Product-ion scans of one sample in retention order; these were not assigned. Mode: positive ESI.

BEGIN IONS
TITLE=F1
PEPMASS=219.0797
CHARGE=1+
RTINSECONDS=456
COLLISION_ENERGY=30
60.0452 35
70.0659 18
72.0815 100
84.0813 46
90.0555 25
95.0608 14
98.0605 13
103.0304 18
118.0864 25
130.0863 35
156.0929 28
156.1019 50
160.0426 88
172.0967 22
174.1034 17
202.0982 14
217.1183 13
219.0795 16
END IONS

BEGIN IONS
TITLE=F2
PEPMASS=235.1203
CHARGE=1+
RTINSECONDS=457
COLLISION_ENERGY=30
74.0793 4
84.0814 5
89.0423 3
100.1035 3
101.0616 11
104.1169 6
106.0687 4
112.0759 3
117.1039 3
130.0603 4
130.0863 7
134.0633 8
135.0666 100
142.0684 2
162.0582 6
188.0738 21
190.1071 3
235.1188 8
END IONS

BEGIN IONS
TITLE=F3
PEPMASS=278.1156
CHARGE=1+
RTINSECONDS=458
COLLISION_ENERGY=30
86.0063 1
87.0098 3
100.1035 3
101.0601 3
102.0286 5
105.0008 2
128.0981 18
129.1014 1
132.0114 9
133.0147 26
145.1052 4
146.0269 9
146.1085 100
147.0303 5
147.1118 6
148.0336 65
260.1051 1
END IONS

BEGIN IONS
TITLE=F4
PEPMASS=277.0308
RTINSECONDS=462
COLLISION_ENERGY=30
100.1035 3
101.0600 3
126.0913 1
128.0980 16
132.0113 6
133.0147 13
144.1018 5
145.1051 5
146.0269 8
146.1084 100
147.0303 2
147.1117 1
148.0335 3
260.1050 1
END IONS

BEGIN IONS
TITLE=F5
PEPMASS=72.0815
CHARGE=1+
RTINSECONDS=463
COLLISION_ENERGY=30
53.0395 2
55.0551 55
56.0504 2
56.0585 3
57.0582 11
70.0659 12
72.0815 100
END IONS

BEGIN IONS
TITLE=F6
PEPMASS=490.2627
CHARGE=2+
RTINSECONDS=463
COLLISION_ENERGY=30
70.0659 30
72.0815 14
84.0449 15
84.0813 15
86.0970 41
101.0713 31
110.0715 33
116.0708 68
129.1023 90
165.0545 17
182.0811 29
197.1284 24
201.1231 16
212.0949 100
215.1389 40
216.1340 58
222.9904 15
333.2128 18
END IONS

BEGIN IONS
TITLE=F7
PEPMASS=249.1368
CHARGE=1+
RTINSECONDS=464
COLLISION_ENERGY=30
70.0659 2
72.0815 53
73.0849 3
99.1002 4
100.1035 100
101.1068 5
102.1102 2
116.1266 3
117.1299 71
118.0775 8
118.1331 3
119.1366 1
132.0114 3
133.0147 13
160.0427 1
178.0635 3
232.1102 3
249.1368 7
END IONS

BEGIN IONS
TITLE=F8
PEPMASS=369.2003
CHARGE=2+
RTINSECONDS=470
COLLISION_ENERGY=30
70.0659 50
72.0815 11
84.0450 16
84.0813 10
86.0970 12
101.0601 11
101.0714 11
110.0715 28
116.0708 100
129.1023 14
131.9937 13
136.9725 16
146.0269 13
156.0767 10
175.9834 12
177.9990 36
302.6636 11
371.1135 10
END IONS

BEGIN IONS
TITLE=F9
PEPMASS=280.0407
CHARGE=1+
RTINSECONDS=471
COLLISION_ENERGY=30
87.0098 4
100.1035 1
102.0286 10
105.0008 4
128.0981 4
132.0114 4
133.0147 28
146.1085 27
147.0303 4
147.1116 3
148.0336 100
149.0372 4
150.0294 2
150.0493 1
END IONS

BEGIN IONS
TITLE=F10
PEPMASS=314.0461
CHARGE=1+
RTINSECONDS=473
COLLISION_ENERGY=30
70.0658 6
74.0066 47
104.0441 8
120.0115 59
122.0271 12
148.0425 8
150.0492 34
151.9832 6
153.9989 6
177.9989 10
178.0714 5
184.0602 6
192.0232 30
192.0596 12
193.0267 100
194.0664 20
196.0820 8
206.9881 10
END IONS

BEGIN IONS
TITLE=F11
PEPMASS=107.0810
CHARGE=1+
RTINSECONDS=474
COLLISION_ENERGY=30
58.0660 3
59.0693 5
60.0727 100
61.0760 51
107.0809 1
END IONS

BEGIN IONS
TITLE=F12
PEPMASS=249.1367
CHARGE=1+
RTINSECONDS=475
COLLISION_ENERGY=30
70.0658 4
72.0725 10
72.0815 54
90.0554 4
90.0828 3
99.1001 4
100.1034 100
101.1068 5
117.1298 72
118.0774 50
118.1330 4
119.0808 8
132.0113 21
133.0146 25
160.0425 6
203.0755 7
204.0790 4
249.1366 9
END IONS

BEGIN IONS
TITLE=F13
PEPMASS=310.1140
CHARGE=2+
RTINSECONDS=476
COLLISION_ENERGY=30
74.0066 36
84.0813 16
104.0532 12
110.0715 18
120.0115 40
130.0863 9
136.0756 13
147.1127 19
153.9990 10
156.0766 12
177.9989 10
190.0167 100
191.0202 9
203.9783 9
205.9939 22
235.0823 73
247.1438 11
310.1142 61
END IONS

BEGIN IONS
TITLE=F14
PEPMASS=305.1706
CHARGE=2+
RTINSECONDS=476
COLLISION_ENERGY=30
70.0659 68
72.0815 77
84.0813 43
86.0970 100
116.0708 96
129.1022 80
144.1018 42
146.0269 80
151.9833 41
157.0607 81
160.0426 90
166.0722 38
167.0755 45
168.0789 49
169.0822 56
258.0216 37
259.0250 67
288.0232 37
END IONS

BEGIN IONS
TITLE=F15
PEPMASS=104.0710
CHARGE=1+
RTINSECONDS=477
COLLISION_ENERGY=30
58.0660 100
59.0693 10
60.0727 7
104.0709 2
END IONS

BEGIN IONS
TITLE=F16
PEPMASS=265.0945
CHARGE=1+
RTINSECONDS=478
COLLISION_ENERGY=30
71.0603 11
86.0790 12
117.0652 27
118.0685 36
131.0807 7
132.0840 59
132.0924 11
133.0147 21
133.0873 72
134.0907 11
146.0269 62
147.0303 10
148.0336 100
175.0526 13
176.0559 12
177.0592 47
178.0627 17
265.0937 28
END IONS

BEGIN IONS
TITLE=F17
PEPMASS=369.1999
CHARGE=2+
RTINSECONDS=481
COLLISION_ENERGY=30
70.0295 7
70.0658 46
84.0449 19
84.0813 6
86.0969 5
101.0713 11
110.0715 22
116.0708 100
117.0740 6
129.1022 12
147.0763 6
156.0766 6
235.1186 6
251.1498 8
288.6657 9
302.6632 14
311.6683 6
577.3077 8
END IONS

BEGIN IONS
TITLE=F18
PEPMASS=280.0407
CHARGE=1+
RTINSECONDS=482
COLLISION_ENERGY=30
87.0098 5
102.0286 10
105.0007 4
132.0114 8
133.0147 29
146.1085 3
147.0303 4
148.0336 100
149.0372 3
150.0294 3
150.0493 11
160.0336 2
160.0426 2
161.0365 2
175.9833 3
192.0056 3
193.0090 4
232.0375 2
END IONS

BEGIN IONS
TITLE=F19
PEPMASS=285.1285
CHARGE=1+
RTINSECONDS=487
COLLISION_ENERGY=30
75.0144 6
100.0219 8
102.0455 13
110.0715 21
131.9936 55
133.0147 8
133.9893 7
135.0666 18
145.0191 22
146.0271 8
150.0493 13
152.0451 9
154.0722 20
177.9989 100
179.0032 5
179.9947 13
195.0048 8
249.1079 9
END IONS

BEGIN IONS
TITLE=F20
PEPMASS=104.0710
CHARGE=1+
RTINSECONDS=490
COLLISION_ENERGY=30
56.0504 1
58.0660 100
59.0693 11
60.0727 7
104.0709 2
END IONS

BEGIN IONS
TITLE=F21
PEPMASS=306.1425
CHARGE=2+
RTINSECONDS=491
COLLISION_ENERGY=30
70.0659 19
72.0815 100
83.0609 19
84.0813 11
85.0677 9
86.0970 32
110.0715 12
129.1022 14
130.0862 19
146.0269 23
153.0657 17
155.0724 11
156.0766 28
160.0425 17
175.1350 20
191.0661 9
289.1598 13
304.1498 19
END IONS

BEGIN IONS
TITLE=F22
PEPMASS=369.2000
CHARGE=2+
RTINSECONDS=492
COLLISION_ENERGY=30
70.0294 7
70.0659 47
84.0449 17
84.0813 8
86.0970 7
101.0713 13
110.0715 26
116.0708 100
129.1022 12
156.0766 8
235.1184 6
251.0869 7
251.1497 8
253.1291 6
288.6658 8
302.6632 12
468.2445 6
577.3073 7
END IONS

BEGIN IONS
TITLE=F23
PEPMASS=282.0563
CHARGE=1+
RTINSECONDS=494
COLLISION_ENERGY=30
87.0097 7
104.0442 11
117.0474 4
132.0113 8
133.0147 51
133.0223 9
133.0421 4
148.0336 10
149.0459 4
150.0493 100
160.0335 5
161.0368 28
162.0448 9
177.0556 4
192.0055 9
193.0090 44
195.0246 8
282.0563 9
END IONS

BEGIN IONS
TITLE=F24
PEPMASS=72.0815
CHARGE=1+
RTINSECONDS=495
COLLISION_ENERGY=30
53.0395 1
55.0551 40
56.0504 1
56.0585 2
57.0582 8
70.0659 23
72.0815 100
END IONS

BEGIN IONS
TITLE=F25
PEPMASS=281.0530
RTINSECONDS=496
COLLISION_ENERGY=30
87.0098 6
104.0442 10
117.0474 4
132.0114 10
133.0147 53
133.0222 9
133.0421 4
148.0335 10
148.0425 4
149.0460 5
150.0493 100
160.0335 6
161.0368 25
162.0448 8
177.0556 3
192.0056 9
193.0090 46
195.0246 8
END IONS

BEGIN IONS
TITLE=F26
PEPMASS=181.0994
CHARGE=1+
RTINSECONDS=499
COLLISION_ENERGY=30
73.0759 2
74.0792 6
76.0948 4
90.0739 3
108.0446 2
116.0893 6
117.0926 7
118.0685 9
118.0959 17
119.0718 100
121.0874 2
123.0441 3
133.0873 5
134.0906 31
136.0756 12
147.0440 2
165.0545 7
181.0992 42
END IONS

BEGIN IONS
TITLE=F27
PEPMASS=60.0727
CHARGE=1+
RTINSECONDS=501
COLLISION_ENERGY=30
53.0031 2
55.0098 2
56.0131 1
57.9881 4
58.0660 37
60.0727 100
END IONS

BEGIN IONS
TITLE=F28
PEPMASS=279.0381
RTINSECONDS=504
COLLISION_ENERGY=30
86.0064 3
87.0098 4
102.0286 10
102.0375 3
105.0008 5
132.0114 28
133.0147 27
146.0269 7
147.0303 5
148.0337 100
148.0424 24
149.0459 7
150.0493 13
158.0269 8
160.0334 5
189.9989 12
191.0023 3
192.0057 9
END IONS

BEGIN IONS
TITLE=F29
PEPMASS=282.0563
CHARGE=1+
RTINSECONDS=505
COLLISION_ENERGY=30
87.0098 8
104.0442 11
117.0474 5
132.0113 8
133.0147 54
133.0223 9
133.0420 4
148.0336 24
149.0459 4
150.0493 100
151.0529 3
160.0335 5
161.0368 26
162.0449 10
192.0056 8
193.0090 43
195.0246 8
282.0565 8
END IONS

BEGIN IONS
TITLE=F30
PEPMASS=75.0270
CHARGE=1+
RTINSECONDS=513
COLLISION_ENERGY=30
53.0031 2
56.0504 8
56.0584 3
57.0344 2
57.0618 3
58.0571 2
58.0660 3
58.9959 31
59.0685 25
60.0037 16
60.0682 5
73.0476 7
73.0759 100
73.0848 13
75.0270 87
END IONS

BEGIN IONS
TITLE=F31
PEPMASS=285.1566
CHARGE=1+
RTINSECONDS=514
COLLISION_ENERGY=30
72.0725 7
73.0759 37
74.0792 12
104.0337 3
116.0893 20
117.0926 100
118.0960 37
119.1002 3
134.1190 2
150.0492 2
154.0721 2
180.1242 4
181.1276 3
203.1119 10
204.1153 8
205.1186 2
221.1224 3
222.1258 3
END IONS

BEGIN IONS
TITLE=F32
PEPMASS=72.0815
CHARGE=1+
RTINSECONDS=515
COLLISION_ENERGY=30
53.0395 1
55.0187 1
55.0551 25
56.0505 1
56.0585 1
57.0582 5
70.0659 31
72.0815 100
END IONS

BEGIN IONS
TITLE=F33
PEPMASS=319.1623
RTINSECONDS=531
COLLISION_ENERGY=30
86.0508 16
102.0455 37
135.0666 76
148.0699 16
152.0931 18
163.0807 11
165.0965 12
217.0904 14
218.0938 78
234.1168 16
235.1202 100
236.1042 13
248.1236 13
249.1075 20
267.1181 21
283.1411 15
284.1446 75
302.1551 16
END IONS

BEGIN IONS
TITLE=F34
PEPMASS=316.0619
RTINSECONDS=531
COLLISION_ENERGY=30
88.0398 7
119.0719 5
120.0115 10
122.0271 5
135.0665 4
147.0666 5
148.0698 7
151.9834 6
153.9989 6
177.9990 6
193.1188 17
194.0391 21
195.0424 100
196.0454 4
196.0548 5
197.0580 21
241.0307 7
298.1794 5
END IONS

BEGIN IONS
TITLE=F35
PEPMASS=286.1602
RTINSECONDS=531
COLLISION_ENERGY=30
74.0792 7
102.0455 12
118.0685 8
119.0719 100
121.0875 22
134.0907 11
135.0666 13
136.1063 8
149.1097 21
164.0285 55
166.0442 13
181.0993 27
194.1028 17
218.0937 11
220.1011 8
224.1324 6
239.1515 11
286.1602 58
END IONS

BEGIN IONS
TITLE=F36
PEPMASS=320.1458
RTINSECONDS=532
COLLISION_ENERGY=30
86.0508 19
102.0455 40
135.0666 75
148.0698 16
152.0931 19
163.0808 12
165.0965 12
217.0905 13
218.0937 77
234.1169 15
235.1202 100
236.1043 11
248.1235 15
249.1075 21
267.1181 23
283.1411 13
284.1446 82
302.1552 15
END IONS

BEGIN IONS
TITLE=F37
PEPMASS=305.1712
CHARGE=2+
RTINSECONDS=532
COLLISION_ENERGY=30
70.0659 30
84.0813 17
86.0969 13
110.0715 17
116.0708 57
129.1022 17
130.0321 42
146.0269 22
148.0425 12
150.0775 48
152.1012 13
158.0269 99
176.0374 100
184.0603 38
219.0981 16
220.1013 98
251.1497 12
269.1255 68
END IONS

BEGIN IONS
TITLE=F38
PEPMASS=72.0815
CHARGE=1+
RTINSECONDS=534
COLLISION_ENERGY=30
55.0551 12
56.0585 1
57.0582 3
70.0659 3
72.0815 100
END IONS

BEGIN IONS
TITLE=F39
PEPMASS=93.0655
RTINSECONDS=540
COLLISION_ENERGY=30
50.9281 3
74.0792 19
75.0633 16
76.0947 6
90.9676 28
91.0588 9
93.0654 100
END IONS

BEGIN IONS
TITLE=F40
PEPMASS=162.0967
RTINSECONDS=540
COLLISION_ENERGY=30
74.0066 2
84.0449 1
87.0743 2
98.0602 2
99.0742 2
100.0219 10
100.0775 6
105.0007 1
113.0816 2
114.0849 34
115.0882 100
116.0853 1
117.0476 1
117.9781 1
118.0321 1
144.0654 2
146.0269 21
162.0967 44
END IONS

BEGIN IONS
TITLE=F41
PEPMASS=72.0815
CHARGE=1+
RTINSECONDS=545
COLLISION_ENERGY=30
53.0395 1
55.0551 19
56.0504 1
56.0585 1
57.0582 4
70.0659 4
72.0815 100
END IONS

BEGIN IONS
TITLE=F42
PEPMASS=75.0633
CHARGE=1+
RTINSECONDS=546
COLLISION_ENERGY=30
56.0504 55
56.0585 11
57.0344 9
57.0538 9
57.0618 7
58.0571 66
58.0662 9
58.9959 16
59.0685 65
60.0683 10
73.0759 24
73.0849 61
75.0633 100
END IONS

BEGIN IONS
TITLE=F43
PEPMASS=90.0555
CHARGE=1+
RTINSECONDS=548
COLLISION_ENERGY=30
52.9229 2
72.0815 26
73.0848 3
79.9058 3
90.0555 100
END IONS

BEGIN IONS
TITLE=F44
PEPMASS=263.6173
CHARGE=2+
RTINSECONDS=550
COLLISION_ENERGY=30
70.0659 26
72.0815 33
84.0450 67
100.0219 22
100.0761 25
102.0827 20
130.0499 58
132.0114 71
146.0269 96
170.9846 18
175.9833 37
178.0934 21
179.0967 21
215.9981 53
216.9900 100
218.1318 31
219.0056 27
262.0028 88
END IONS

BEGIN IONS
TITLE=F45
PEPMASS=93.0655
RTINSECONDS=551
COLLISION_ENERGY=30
74.0792 63
74.1004 6
75.0632 54
75.9529 8
76.0948 27
80.9316 7
83.1195 7
91.0587 9
93.0655 100
END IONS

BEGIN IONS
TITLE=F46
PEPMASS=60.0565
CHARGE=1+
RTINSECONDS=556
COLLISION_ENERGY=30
58.0571 16
58.0660 5
60.0565 100
END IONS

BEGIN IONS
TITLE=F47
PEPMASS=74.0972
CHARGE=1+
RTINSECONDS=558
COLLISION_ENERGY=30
55.0551 12
56.0504 38
57.0343 2
57.0537 6
57.0582 2
72.0815 51
74.0971 100
END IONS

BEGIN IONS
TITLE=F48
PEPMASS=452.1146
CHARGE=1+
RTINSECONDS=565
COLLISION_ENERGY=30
56.0503 4
86.0970 5
101.0601 3
104.0532 31
118.0864 13
122.0272 3
130.0500 3
146.0269 100
147.0306 4
148.0604 13
158.0634 6
186.0219 7
204.0325 4
229.0639 56
230.0676 6
257.0587 5
277.0672 45
278.0705 6
END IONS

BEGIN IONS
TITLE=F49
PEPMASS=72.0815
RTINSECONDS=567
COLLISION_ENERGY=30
53.0395 1
55.0551 17
56.0504 1
56.0585 1
57.0582 3
70.0659 3
72.0815 100
END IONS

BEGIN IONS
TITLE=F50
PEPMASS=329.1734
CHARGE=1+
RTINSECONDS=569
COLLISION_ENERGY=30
60.0444 2
70.0658 1
78.0547 2
84.0813 2
86.0969 5
96.0650 3
110.0715 1
129.1022 4
156.0767 2
162.0966 2
197.0210 1
199.1271 1
200.1308 6
212.0948 100
213.0985 8
214.0906 2
231.1446 1
249.1551 4
END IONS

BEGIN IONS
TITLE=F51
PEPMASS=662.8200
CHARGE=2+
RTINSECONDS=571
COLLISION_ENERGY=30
110.0715 12
116.0707 13
118.0864 7
140.0706 6
168.0653 6
203.1024 26
217.0816 6
231.0973 11
235.1186 6
242.1860 14
245.0771 9
245.1129 100
253.1293 7
273.0900 5
378.1035 21
452.1314 5
453.1348 21
454.1291 5
END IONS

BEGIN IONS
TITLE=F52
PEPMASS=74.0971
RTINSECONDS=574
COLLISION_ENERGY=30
55.0551 17
56.0503 2
56.0585 1
57.0582 3
72.0815 100
74.0971 78
END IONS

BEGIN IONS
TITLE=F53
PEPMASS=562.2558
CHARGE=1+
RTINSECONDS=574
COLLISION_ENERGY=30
100.0760 4
101.0601 12
118.0864 100
119.0897 6
END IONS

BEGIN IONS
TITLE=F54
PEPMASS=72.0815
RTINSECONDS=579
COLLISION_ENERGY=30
55.0551 14
56.0584 1
57.0582 2
70.0659 3
72.0815 100
END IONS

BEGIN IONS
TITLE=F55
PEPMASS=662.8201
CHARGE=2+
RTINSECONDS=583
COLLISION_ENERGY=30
102.0553 14
110.0715 25
116.0708 48
118.0864 14
140.0705 24
168.0654 20
185.0919 17
203.1025 100
217.0818 27
231.0974 38
235.1187 23
245.0766 35
245.1130 32
253.1293 25
332.1451 14
494.2713 20
605.3038 15
609.3354 19
END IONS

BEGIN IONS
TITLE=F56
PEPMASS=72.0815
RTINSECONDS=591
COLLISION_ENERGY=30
55.0551 16
56.0504 1
56.0584 1
57.0582 3
70.0659 5
72.0815 100
END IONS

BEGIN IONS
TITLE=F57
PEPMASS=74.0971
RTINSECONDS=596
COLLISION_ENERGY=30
55.0551 13
56.0504 2
56.0584 1
57.0582 3
72.0815 72
74.0971 100
END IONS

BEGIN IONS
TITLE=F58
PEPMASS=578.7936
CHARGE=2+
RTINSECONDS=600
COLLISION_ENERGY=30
84.0814 9
86.0970 16
116.0706 5
118.0612 5
118.0864 9
129.1023 11
199.1079 4
209.0921 4
217.1181 100
218.1220 10
226.1184 6
229.0971 6
337.1497 10
354.1762 7
469.2032 8
597.2980 5
912.4745 5
940.4738 6
END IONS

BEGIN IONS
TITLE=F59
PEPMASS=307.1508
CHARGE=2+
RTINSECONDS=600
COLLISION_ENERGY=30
70.0659 14
72.0815 100
84.0813 40
110.0715 10
116.0708 9
129.1023 47
130.0863 25
132.0115 9
132.0807 17
147.1127 27
151.0615 39
156.0767 35
220.1012 24
269.1255 18
270.1096 16
288.1201 15
289.1602 13
309.0903 9
END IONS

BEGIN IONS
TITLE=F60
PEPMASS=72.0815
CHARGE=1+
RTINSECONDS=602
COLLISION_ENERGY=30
55.0551 15
56.0584 1
57.0582 3
70.0659 5
72.0815 100
END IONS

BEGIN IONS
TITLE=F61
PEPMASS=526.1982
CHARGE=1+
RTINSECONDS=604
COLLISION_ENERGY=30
84.0813 2
118.0863 2
128.0980 5
129.1022 4
130.0863 5
145.1051 5
146.1085 100
147.1118 4
153.9989 3
160.1242 3
176.1384 2
201.1458 4
245.1358 3
282.0656 3
373.2069 5
405.1786 7
439.1664 3
526.1990 14
END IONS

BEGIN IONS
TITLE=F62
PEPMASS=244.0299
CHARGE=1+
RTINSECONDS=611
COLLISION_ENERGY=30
74.0243 34
84.0813 3
120.0115 55
121.0108 3
121.0147 12
122.0073 32
122.0271 32
123.0304 7
124.0229 23
151.9834 21
152.9819 4
152.9874 13
153.9791 100
154.9826 4
155.9948 7
179.9947 4
197.0212 7
242.0342 4
END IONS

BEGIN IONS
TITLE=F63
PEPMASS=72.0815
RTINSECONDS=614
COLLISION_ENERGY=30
55.0188 1
55.0551 5
57.0581 1
70.0658 1
72.0815 100
END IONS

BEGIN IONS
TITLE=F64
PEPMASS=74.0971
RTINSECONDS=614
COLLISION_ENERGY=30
55.0187 1
55.0551 5
72.0815 100
74.0971 35
END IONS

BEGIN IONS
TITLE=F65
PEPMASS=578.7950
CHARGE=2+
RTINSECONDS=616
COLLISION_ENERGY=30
84.0813 9
86.0970 15
129.1023 14
199.1077 5
209.0919 5
217.0818 6
217.1182 100
218.1220 10
226.1184 9
227.1324 5
241.0309 7
243.1450 5
258.1083 5
337.1495 8
354.1767 14
469.2037 6
490.2878 5
940.4680 6
END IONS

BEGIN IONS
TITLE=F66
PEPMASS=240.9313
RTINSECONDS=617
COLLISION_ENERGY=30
74.0066 4
74.0243 21
88.0398 2
120.0115 68
121.0146 2
122.0271 43
123.0305 2
136.9726 1
151.9834 100
152.9874 3
153.9990 6
177.9990 4
195.0255 8
224.0043 1
END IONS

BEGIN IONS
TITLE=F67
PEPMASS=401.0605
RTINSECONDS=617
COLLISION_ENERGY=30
70.0569 6
70.0659 2
72.0726 25
104.0443 4
114.0552 2
115.0585 4
116.0619 100
117.0651 3
129.1023 2
132.0114 2
133.0148 12
147.0303 2
148.0336 60
153.9990 8
177.0553 4
178.0635 3
269.0531 8
280.0409 3
END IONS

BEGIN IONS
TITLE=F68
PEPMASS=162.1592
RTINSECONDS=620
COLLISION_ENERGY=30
72.0815 49
73.0565 2
73.0849 2
75.0632 3
86.0970 5
89.1079 2
100.0220 7
100.0761 1
102.0828 4
104.0895 8
115.0883 3
116.0170 1
143.1260 2
144.1293 50
145.1326 19
146.0270 14
146.1360 100
162.1591 9
END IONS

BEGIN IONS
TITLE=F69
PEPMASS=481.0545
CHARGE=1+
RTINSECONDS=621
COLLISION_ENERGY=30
70.0658 1
74.0242 5
84.0813 2
120.0115 19
122.0272 16
129.1025 2
130.0863 2
151.9834 73
152.9871 2
153.9792 2
153.9990 10
177.9988 4
195.0256 14
224.0043 2
238.0199 2
241.0309 100
242.0349 7
243.0266 2
END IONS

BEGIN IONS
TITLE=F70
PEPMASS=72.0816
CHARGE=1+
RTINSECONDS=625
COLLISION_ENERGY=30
55.0552 5
57.0582 1
70.0660 1
72.0815 100
END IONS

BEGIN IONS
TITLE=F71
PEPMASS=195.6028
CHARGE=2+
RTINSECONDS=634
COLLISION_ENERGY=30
72.0815 30
74.0066 9
74.0244 11
78.9677 17
84.0450 37
84.0814 16
106.9623 24
120.0116 51
122.0272 25
129.1023 9
147.1128 11
148.0337 29
151.9834 100
177.9990 11
178.9830 14
194.0845 65
197.1284 22
262.1395 10
END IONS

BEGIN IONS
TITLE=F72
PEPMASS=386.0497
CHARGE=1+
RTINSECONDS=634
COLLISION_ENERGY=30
70.0659 2
84.0814 2
116.0708 3
118.9621 3
129.1022 2
132.0114 17
133.0147 16
136.9725 7
146.0269 2
147.0303 3
148.0336 100
149.0375 2
150.0294 2
153.9989 2
161.0379 3
254.0423 25
263.0151 7
272.1713 5
END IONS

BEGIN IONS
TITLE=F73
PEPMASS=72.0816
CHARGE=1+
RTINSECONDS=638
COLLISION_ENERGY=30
55.0551 8
57.0582 2
70.0659 2
72.0815 100
END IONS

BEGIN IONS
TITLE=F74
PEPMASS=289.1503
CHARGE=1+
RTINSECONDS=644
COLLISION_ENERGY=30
70.0659 68
72.0815 11
84.0813 32
96.0812 12
116.0708 38
122.0272 10
129.1023 36
130.0861 11
174.0872 70
175.1189 25
218.1245 13
226.1182 25
244.1288 14
246.1559 16
271.1278 11
272.1219 15
287.1523 14
289.1492 100
END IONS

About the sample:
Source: Mus musculus gut microbiota
Mass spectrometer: Thermo Q Exactive Orbitrap
Study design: Fecal microbiota from mice were cultured anaerobically with 13C-labelled inulin or 13C-cellulose to trace fiber-derived metabolites. The design pairs each mouse sample across the two fibers, and the culture medium was analysed by stable isotope-resolved metabolomics.
Dose: 4 g/L
Treatment: 13C-inulin
Material: culture medium of fecal microbiota
Method: HILIC positive mode
Time: 24 h
Title: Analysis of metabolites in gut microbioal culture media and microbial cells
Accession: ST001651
